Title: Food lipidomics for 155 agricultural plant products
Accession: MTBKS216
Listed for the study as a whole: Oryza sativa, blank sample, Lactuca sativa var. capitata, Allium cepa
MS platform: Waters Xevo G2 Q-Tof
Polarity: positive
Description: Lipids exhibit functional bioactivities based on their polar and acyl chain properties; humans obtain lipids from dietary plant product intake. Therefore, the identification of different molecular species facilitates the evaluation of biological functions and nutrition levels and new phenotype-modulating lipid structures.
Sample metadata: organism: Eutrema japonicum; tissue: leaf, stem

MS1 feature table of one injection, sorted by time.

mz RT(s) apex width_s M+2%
151.119 389 5.5e2 2 -
1446.939 389 4.2e2 3 -
1461.984 389 4.0e2 3 -
1438.962 389 1.2e3 2 -
757.561 389 6.7e2 2 -
170.131 389 6.5e2 4 -
167.033 389 4.5e2 2 -
1032.644 389 3.8e2 2 -
1458.936 389 3.5e2 4 -
680.603 389 3.0e2 4 -
893.540 390 7.8e2 4 -
462.850 390 7.1e2 3 -
1468.924 390 6.0e2 1 -
896.713 390 5.6e2 3 -
758.548 390 5.0e2 4 -
183.147 390 4.3e2 2 -
925.697 390 3.3e2 1 -
1420.973 390 3.3e2 2 -
780.613 390 8.4e2 2 -
147.934 390 8.0e2 3 -
690.505 390 1.2e3 7 -
1467.932 390 6.7e2 3 -
171.149 390 6.5e2 5 -
672.468 390 4.8e2 4 -
785.578 390 2.9e2 7 -
338.339 390 4.6e2 2 -
1441.912 390 3.7e2 1 -
169.126 390 3.7e2 2 -
190.958 391 8.1e2 5 -
599.504 391 7.3e2 3 -
860.740 391 5.0e2 2 -
895.700 391 4.9e2 2 -
1466.016 391 4.2e2 3 -
894.711 391 3.8e2 2 -
1445.951 391 1.3e3 5 49
894.557 391 9.2e2 2 -
690.517 391 9.0e2 2 -
595.466 391 5.6e2 5 -
1031.625 391 5.4e2 3 -
268.229 391 4.1e2 2 -
